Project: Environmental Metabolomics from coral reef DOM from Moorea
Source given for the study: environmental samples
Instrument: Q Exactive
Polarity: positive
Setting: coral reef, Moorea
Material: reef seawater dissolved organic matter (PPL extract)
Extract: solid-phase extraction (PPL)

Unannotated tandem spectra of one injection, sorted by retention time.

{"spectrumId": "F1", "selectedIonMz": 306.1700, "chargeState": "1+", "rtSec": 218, "peak_list": [[86.060, 1], [95.049, 1], [96.081, 9], [97.065, 1], [119.086, 1], [143.086, 1], [165.091, 1], [173.060, 2], [177.091, 1], [179.071, 1], [191.070, 1], [193.085, 1], [200.144, 1], [205.086, 3], [211.097, 1], [214.087, 2], [225.112, 1], [228.105, 1], [228.139, 6], [243.122, 1], [246.114, 1], [253.108, 2], [256.134, 9], [260.129, 1], [260.165, 4], [262.180, 4], [270.149, 1], [271.118, 2], [274.035, 2], [274.109, 2], [274.144, 16], [288.089, 1], [288.124, 3], [288.160, 15], [288.196, 2], [306.170, 100]]}

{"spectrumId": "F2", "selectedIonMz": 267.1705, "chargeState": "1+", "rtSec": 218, "peak_list": [[75.044, 25], [79.054, 5], [81.034, 10], [83.049, 18], [85.029, 7], [85.065, 8], [89.060, 9], [95.049, 12], [99.044, 20], [101.060, 50], [111.044, 100], [113.060, 9], [115.076, 15], [119.070, 14], [119.086, 5], [125.060, 38], [129.055, 93], [139.039, 50], [141.055, 20], [143.070, 93], [153.055, 14], [157.086, 8], [159.066, 9], [161.096, 7], [171.066, 21], [175.075, 5], [175.097, 10], [185.081, 30], [203.106, 5], [222.112, 7], [231.150, 23], [235.115, 7], [249.126, 7], [249.160, 15], [250.107, 8], [267.170, 80]]}

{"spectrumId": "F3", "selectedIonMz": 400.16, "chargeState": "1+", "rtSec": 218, "peak_list": [[111.044, 13], [157.102, 13], [173.097, 14], [203.106, 14], [213.091, 13], [215.107, 14], [217.086, 14], [227.107, 17], [229.122, 16], [231.102, 16], [241.087, 14], [245.117, 17], [255.101, 24], [257.118, 21], [259.096, 18], [273.112, 33], [275.128, 14], [277.110, 15], [283.097, 15], [291.123, 20], [301.107, 42], [301.144, 28], [305.102, 20], [319.118, 60], [319.155, 16], [329.102, 22], [329.139, 20], [337.129, 44], [347.113, 66], [347.150, 32], [365.086, 14], [365.124, 100], [365.161, 23], [382.150, 20], [383.134, 53], [400.158, 36]]}

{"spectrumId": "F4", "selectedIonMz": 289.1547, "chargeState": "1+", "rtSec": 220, "peak_list": [[214.110, 3], [229.134, 11], [242.105, 3], [257.129, 100], [271.108, 2], [289.155, 27]]}

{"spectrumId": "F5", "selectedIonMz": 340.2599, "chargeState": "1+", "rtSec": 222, "peak_list": [[79.054, 1], [96.081, 23], [113.107, 11], [114.091, 24], [115.075, 1], [208.181, 1], [209.165, 53], [226.192, 7], [227.176, 24], [228.160, 2], [322.249, 100], [340.260, 86]]}

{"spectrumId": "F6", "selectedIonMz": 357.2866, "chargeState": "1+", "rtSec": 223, "peak_list": [[96.081, 9], [113.107, 4], [114.092, 10], [145.101, 2], [159.081, 2], [161.097, 3], [173.096, 2], [175.076, 2], [177.091, 2], [187.075, 2], [187.112, 3], [189.091, 3], [191.107, 2], [203.107, 2], [205.086, 2], [209.165, 28], [215.107, 2], [217.086, 2], [219.101, 3], [226.192, 3], [227.176, 13], [229.088, 2], [229.122, 2], [231.102, 2], [233.080, 3], [247.096, 3], [265.108, 2], [275.090, 3], [275.127, 3], [293.102, 3], [321.098, 2], [321.133, 2], [322.134, 3], [322.249, 74], [340.143, 3], [340.260, 100]]}

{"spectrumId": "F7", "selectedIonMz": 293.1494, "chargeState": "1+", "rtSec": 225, "peak_list": [[95.049, 4], [119.086, 3], [124.076, 8], [131.086, 4], [138.091, 5], [143.086, 4], [145.101, 4], [150.055, 3], [152.071, 6], [157.101, 4], [159.081, 3], [159.117, 3], [173.096, 4], [174.091, 7], [176.107, 4], [187.112, 5], [192.102, 8], [201.091, 5], [202.123, 23], [204.139, 24], [206.105, 20], [215.104, 3], [229.120, 4], [230.118, 9], [232.133, 4], [243.115, 3], [247.144, 12], [248.128, 71], [249.160, 4], [257.115, 4], [258.112, 6], [261.123, 15], [275.104, 4], [275.139, 24], [276.123, 24], [293.150, 100]]}

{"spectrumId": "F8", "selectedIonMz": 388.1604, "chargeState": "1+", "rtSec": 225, "peak_list": [[89.060, 22], [133.086, 18], [177.091, 17], [187.111, 17], [189.091, 17], [201.091, 21], [215.108, 18], [219.101, 22], [229.087, 22], [233.117, 18], [243.102, 21], [245.117, 20], [247.097, 27], [261.112, 33], [265.108, 18], [271.098, 20], [275.092, 21], [279.086, 16], [279.123, 25], [289.107, 63], [289.143, 25], [293.102, 28], [307.081, 19], [307.118, 68], [307.154, 19], [317.102, 28], [317.139, 22], [321.098, 16], [325.092, 16], [325.129, 43], [335.112, 89], [335.150, 38], [353.086, 23], [353.124, 100], [353.161, 20], [371.133, 47]]}

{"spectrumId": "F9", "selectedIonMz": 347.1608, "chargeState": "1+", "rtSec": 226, "peak_list": [[83.049, 1], [93.070, 1], [109.065, 1], [123.080, 1], [135.081, 1], [213.102, 1], [214.110, 3], [241.098, 19], [241.121, 1], [242.105, 6], [255.114, 4], [283.108, 5], [287.139, 4], [312.115, 1], [315.134, 100], [329.111, 1], [329.148, 2], [329.192, 1], [347.161, 38]]}

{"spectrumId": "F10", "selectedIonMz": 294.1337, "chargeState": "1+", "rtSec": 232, "peak_list": [[109.065, 2], [120.081, 2], [124.075, 2], [131.086, 2], [133.101, 2], [136.076, 2], [153.091, 2], [160.076, 6], [174.091, 6], [178.086, 2], [188.070, 5], [188.106, 3], [189.078, 4], [199.096, 3], [202.086, 10], [202.124, 2], [206.118, 2], [213.076, 2], [216.101, 4], [220.134, 2], [230.081, 6], [230.118, 3], [234.112, 8], [244.097, 3], [248.092, 2], [248.128, 7], [248.166, 2], [258.114, 2], [262.107, 100], [266.140, 2], [276.088, 4], [276.124, 19], [276.159, 5], [276.196, 3], [276.232, 2], [294.134, 66]]}

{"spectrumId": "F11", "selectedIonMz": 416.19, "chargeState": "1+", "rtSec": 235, "peak_list": [[99.044, 38], [189.091, 18], [215.107, 23], [229.122, 24], [231.102, 20], [243.102, 27], [245.118, 20], [257.118, 22], [261.113, 23], [271.099, 23], [271.130, 21], [275.092, 26], [275.128, 18], [289.108, 43], [293.102, 21], [299.128, 25], [303.087, 26], [303.123, 24], [307.118, 31], [317.102, 47], [317.139, 46], [318.279, 30], [321.098, 30], [321.134, 21], [335.113, 67], [335.150, 40], [339.108, 19], [345.097, 25], [345.134, 42], [353.123, 60], [363.107, 67], [363.145, 62], [367.100, 19], [381.118, 100], [381.157, 51], [399.123, 36]]}

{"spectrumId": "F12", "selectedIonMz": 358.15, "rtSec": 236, "peak_list": [[87.044, 2], [89.060, 76], [103.075, 100], [107.071, 1], [117.091, 1], [133.086, 53], [147.102, 40], [173.096, 1], [177.112, 15], [189.091, 1], [191.128, 2], [203.107, 1], [209.139, 1], [217.087, 1], [217.123, 1], [221.139, 2], [231.102, 2], [233.117, 1], [249.112, 2], [253.165, 3], [259.097, 2], [259.133, 1], [261.148, 1], [263.090, 1], [277.107, 3], [277.143, 1], [287.128, 1], [295.118, 3], [297.191, 3], [305.102, 3], [305.138, 2], [323.113, 6], [323.149, 2], [340.138, 1], [341.125, 4], [341.217, 32]]}

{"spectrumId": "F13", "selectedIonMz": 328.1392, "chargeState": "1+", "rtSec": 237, "peak_list": [[89.060, 25], [130.065, 18], [133.086, 16], [161.096, 16], [173.097, 16], [177.092, 18], [184.134, 34], [202.144, 33], [203.107, 17], [205.087, 15], [219.102, 21], [222.112, 23], [229.086, 16], [229.123, 21], [232.097, 17], [236.092, 17], [247.096, 29], [247.134, 28], [250.107, 21], [264.124, 22], [265.108, 36], [268.118, 15], [275.092, 25], [275.128, 37], [278.103, 23], [282.134, 21], [292.119, 23], [292.227, 52], [293.102, 58], [293.138, 58], [296.113, 85], [310.129, 66], [310.234, 20], [311.113, 61], [311.149, 35], [328.141, 100]]}

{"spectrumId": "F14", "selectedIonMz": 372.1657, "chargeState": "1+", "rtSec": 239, "peak_list": [[89.060, 37], [95.049, 13], [133.086, 32], [157.101, 13], [173.096, 13], [185.096, 14], [189.091, 17], [203.107, 17], [213.091, 16], [217.086, 14], [217.122, 13], [227.108, 13], [229.123, 16], [231.102, 23], [245.080, 13], [245.117, 24], [249.112, 14], [259.097, 17], [263.128, 15], [273.112, 38], [273.148, 14], [275.128, 15], [277.108, 22], [291.087, 15], [291.123, 48], [295.118, 15], [301.107, 23], [301.143, 16], [309.097, 13], [309.133, 37], [319.118, 55], [319.154, 29], [337.092, 27], [337.129, 100], [337.165, 17], [355.139, 49]]}

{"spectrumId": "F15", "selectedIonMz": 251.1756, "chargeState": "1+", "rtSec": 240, "peak_list": [[117.055, 1], [119.086, 1], [131.086, 1], [145.101, 1], [163.123, 2], [164.131, 2], [177.091, 1], [190.147, 1], [205.085, 1], [205.123, 1], [205.170, 15], [206.118, 1], [233.082, 1], [233.165, 62], [234.112, 1], [251.176, 100]]}

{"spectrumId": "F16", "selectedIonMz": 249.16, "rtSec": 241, "peak_list": [[81.070, 1], [119.086, 1], [133.102, 1], [143.086, 1], [149.059, 1], [157.101, 1], [161.096, 1], [163.123, 1], [187.124, 1], [188.131, 3], [189.091, 2], [203.105, 2], [203.155, 9], [204.102, 1], [204.139, 4], [216.126, 6], [227.104, 2], [231.150, 90], [232.133, 3], [249.160, 100]]}

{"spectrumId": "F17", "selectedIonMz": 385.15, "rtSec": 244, "peak_list": [[95.049, 47], [109.065, 52], [119.086, 44], [123.080, 51], [151.076, 43], [157.102, 49], [159.080, 49], [173.096, 57], [175.076, 50], [187.112, 57], [199.112, 46], [201.091, 63], [203.107, 49], [205.086, 51], [215.108, 81], [219.102, 58], [229.087, 43], [229.122, 53], [231.102, 47], [243.102, 84], [247.096, 47], [257.118, 69], [261.111, 59], [271.096, 47], [275.128, 65], [285.112, 56], [289.107, 67], [303.123, 100], [307.119, 45], [321.134, 78], [322.133, 52], [331.118, 57], [349.128, 82], [350.128, 78], [367.141, 86], [368.136, 88]]}

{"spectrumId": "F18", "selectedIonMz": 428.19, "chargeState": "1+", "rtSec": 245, "peak_list": [[157.101, 24], [189.091, 20], [215.107, 20], [227.107, 23], [229.123, 24], [241.124, 24], [243.102, 28], [255.102, 26], [257.117, 21], [259.097, 20], [269.117, 28], [273.112, 23], [283.097, 20], [283.133, 29], [287.092, 24], [287.128, 33], [301.108, 35], [301.144, 28], [311.128, 29], [315.123, 21], [319.118, 31], [329.102, 41], [329.139, 57], [333.104, 21], [333.130, 22], [347.112, 65], [347.150, 59], [357.134, 41], [365.123, 55], [375.107, 53], [375.145, 78], [393.117, 100], [393.156, 89], [410.136, 20], [411.121, 58], [411.169, 27]]}

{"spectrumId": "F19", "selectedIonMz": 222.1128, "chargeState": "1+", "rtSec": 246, "peak_list": [[105.070, 1], [106.065, 1], [107.086, 1], [121.101, 1], [131.086, 1], [134.060, 3], [136.112, 1], [148.076, 3], [148.112, 3], [149.096, 2], [158.096, 2], [161.084, 1], [162.091, 1], [176.071, 1], [176.107, 9], [177.091, 2], [178.123, 6], [190.122, 2], [194.118, 84], [204.066, 2], [204.102, 6], [204.139, 5], [205.085, 2], [222.113, 100]]}

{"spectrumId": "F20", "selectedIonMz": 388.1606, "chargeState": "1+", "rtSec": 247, "peak_list": [[137.060, 22], [189.091, 16], [203.107, 17], [205.086, 19], [208.097, 47], [215.107, 20], [217.122, 20], [219.101, 23], [226.108, 41], [229.087, 21], [229.122, 16], [243.102, 18], [247.096, 26], [261.112, 31], [265.106, 18], [271.132, 16], [275.092, 28], [275.128, 16], [279.123, 24], [289.107, 43], [289.143, 30], [293.102, 28], [293.139, 16], [307.118, 70], [307.153, 20], [311.113, 23], [317.102, 26], [317.139, 26], [321.097, 23], [325.128, 59], [335.112, 73], [335.150, 32], [339.108, 19], [353.123, 100], [353.160, 32], [371.132, 43]]}

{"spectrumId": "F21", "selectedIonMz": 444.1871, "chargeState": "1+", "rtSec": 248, "peak_list": [[109.065, 17], [175.076, 20], [187.112, 20], [189.091, 22], [215.107, 22], [217.086, 19], [227.108, 18], [243.102, 19], [257.117, 27], [261.113, 19], [271.100, 23], [271.131, 26], [285.112, 24], [289.108, 21], [299.127, 32], [303.124, 31], [313.106, 25], [317.103, 19], [317.139, 35], [327.123, 28], [331.118, 36], [335.114, 18], [335.146, 18], [345.134, 90], [349.129, 30], [363.107, 31], [363.145, 79], [373.128, 50], [377.124, 18], [381.112, 28], [381.161, 28], [391.100, 26], [391.140, 91], [409.110, 40], [409.155, 100], [427.166, 36]]}

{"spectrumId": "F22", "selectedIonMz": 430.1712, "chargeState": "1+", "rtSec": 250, "peak_list": [[201.091, 19], [203.106, 17], [215.107, 18], [217.087, 16], [229.087, 19], [229.122, 17], [231.102, 19], [243.102, 24], [245.118, 19], [257.117, 18], [261.112, 20], [271.097, 22], [275.125, 18], [285.113, 35], [287.129, 18], [289.108, 33], [303.123, 37], [313.107, 20], [317.103, 26], [317.138, 16], [321.134, 27], [331.118, 55], [331.154, 24], [335.113, 30], [349.129, 73], [349.166, 22], [359.111, 35], [359.150, 23], [363.106, 17], [367.140, 44], [377.124, 83], [377.162, 39], [381.117, 16], [395.132, 100], [395.173, 19], [413.142, 34]]}

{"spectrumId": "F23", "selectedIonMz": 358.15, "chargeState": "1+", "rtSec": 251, "peak_list": [[119.086, 14], [161.097, 16], [173.096, 15], [175.076, 14], [189.091, 16], [203.107, 20], [205.123, 17], [213.092, 15], [215.108, 13], [217.087, 24], [217.122, 18], [219.101, 13], [231.102, 35], [233.117, 14], [235.097, 20], [245.081, 15], [245.117, 18], [249.112, 28], [259.097, 29], [259.133, 27], [263.092, 25], [263.127, 15], [277.107, 69], [277.143, 26], [281.102, 13], [287.092, 16], [287.128, 18], [295.118, 65], [305.102, 62], [305.138, 49], [323.113, 100], [323.149, 56], [326.123, 17], [340.139, 18], [341.123, 60], [341.160, 24]]}

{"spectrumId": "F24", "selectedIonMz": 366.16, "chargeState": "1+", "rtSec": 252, "peak_list": [[95.049, 3], [123.080, 2], [138.092, 2], [214.085, 4], [228.103, 3], [230.082, 2], [242.082, 10], [246.113, 2], [256.098, 5], [258.113, 3], [260.092, 5], [260.129, 3], [274.108, 41], [284.091, 5], [288.123, 26], [288.160, 3], [292.120, 2], [302.103, 16], [302.140, 3], [303.127, 3], [306.134, 3], [316.118, 60], [320.115, 4], [320.152, 4], [321.145, 3], [330.135, 4], [330.172, 4], [331.119, 4], [331.153, 5], [334.129, 76], [348.109, 3], [348.146, 15], [348.181, 7], [348.219, 3], [349.133, 13], [366.156, 100]]}

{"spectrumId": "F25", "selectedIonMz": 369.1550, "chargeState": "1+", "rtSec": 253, "peak_list": [[95.049, 42], [157.102, 44], [159.081, 40], [161.096, 44], [171.117, 49], [173.097, 51], [175.076, 41], [185.097, 41], [189.091, 40], [199.112, 45], [201.092, 48], [203.106, 44], [215.107, 40], [217.122, 45], [227.108, 42], [231.102, 52], [241.123, 47], [245.118, 57], [259.133, 42], [269.117, 47], [273.113, 43], [277.108, 39], [287.128, 93], [291.125, 40], [305.102, 51], [305.138, 76], [315.122, 50], [320.113, 71], [323.113, 43], [333.134, 81], [334.132, 49], [337.139, 40], [351.103, 42], [351.148, 100], [352.141, 96], [369.153, 70]]}

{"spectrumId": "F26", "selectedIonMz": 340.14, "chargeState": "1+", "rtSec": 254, "peak_list": [[159.117, 4], [162.091, 23], [166.123, 13], [171.117, 3], [206.081, 33], [216.103, 4], [218.119, 4], [220.096, 5], [234.114, 3], [244.098, 4], [248.092, 80], [248.130, 4], [258.117, 3], [259.096, 4], [259.134, 6], [262.108, 9], [266.102, 100], [276.125, 9], [277.105, 5], [278.139, 4], [280.117, 16], [287.128, 6], [290.102, 10], [294.135, 7], [304.119, 8], [304.156, 4], [305.102, 8], [305.139, 11], [308.113, 20], [308.151, 4], [322.130, 22], [322.167, 9], [322.275, 3], [323.113, 9], [323.153, 10], [340.140, 32]]}

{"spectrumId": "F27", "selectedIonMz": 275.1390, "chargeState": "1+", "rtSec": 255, "peak_list": [[81.034, 3], [94.065, 8], [105.070, 4], [107.086, 3], [119.086, 3], [122.060, 38], [131.086, 3], [133.101, 9], [136.076, 10], [137.060, 5], [143.086, 3], [145.101, 6], [147.117, 5], [154.087, 4], [157.101, 3], [159.081, 3], [159.117, 14], [160.112, 3], [161.096, 16], [161.132, 3], [162.128, 3], [173.096, 3], [174.128, 4], [176.143, 4], [185.096, 4], [187.112, 12], [188.107, 25], [189.128, 2], [190.123, 13], [202.123, 12], [204.139, 34], [215.107, 3], [230.118, 66], [232.133, 18], [258.112, 4], [275.139, 100]]}

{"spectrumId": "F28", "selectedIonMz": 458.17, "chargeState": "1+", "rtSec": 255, "peak_list": [[203.107, 24], [215.106, 26], [217.086, 24], [241.123, 23], [253.124, 25], [271.096, 30], [273.113, 31], [285.112, 32], [289.108, 26], [299.128, 35], [303.123, 30], [313.107, 32], [313.144, 35], [317.103, 29], [317.137, 33], [327.123, 28], [331.122, 33], [331.155, 35], [341.139, 52], [345.097, 28], [345.134, 41], [359.112, 59], [359.150, 64], [363.107, 31], [363.146, 30], [377.118, 60], [377.165, 68], [387.145, 50], [395.129, 44], [405.116, 55], [405.162, 79], [409.113, 24], [423.125, 76], [423.176, 100], [441.130, 29], [447.347, 42]]}

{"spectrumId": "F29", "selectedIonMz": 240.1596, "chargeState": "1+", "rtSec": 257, "peak_list": [[79.055, 9], [80.050, 7], [81.070, 9], [84.081, 7], [91.054, 7], [93.070, 6], [94.065, 18], [95.086, 8], [96.081, 24], [98.060, 7], [105.070, 11], [107.086, 6], [108.081, 8], [109.065, 7], [117.070, 6], [119.086, 6], [126.092, 15], [131.086, 6], [134.096, 6], [138.092, 6], [145.101, 23], [152.107, 10], [159.117, 11], [162.128, 6], [169.101, 6], [176.144, 15], [180.102, 6], [180.138, 7], [186.128, 8], [187.112, 7], [192.138, 6], [204.139, 100], [222.115, 19], [222.149, 88], [223.097, 7], [240.157, 24]]}

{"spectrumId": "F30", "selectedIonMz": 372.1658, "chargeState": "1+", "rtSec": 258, "peak_list": [[135.081, 14], [147.080, 14], [159.081, 18], [161.096, 17], [175.076, 14], [187.112, 18], [189.092, 17], [203.107, 22], [213.091, 16], [217.086, 15], [217.122, 19], [227.108, 15], [229.121, 15], [231.102, 29], [245.117, 31], [249.112, 17], [259.097, 26], [263.127, 28], [273.112, 44], [273.148, 25], [275.128, 14], [277.108, 26], [291.087, 14], [291.123, 73], [291.159, 20], [295.117, 19], [301.107, 21], [301.143, 16], [309.096, 23], [309.133, 57], [319.118, 71], [319.155, 42], [337.092, 20], [337.128, 100], [337.165, 37], [355.139, 66]]}
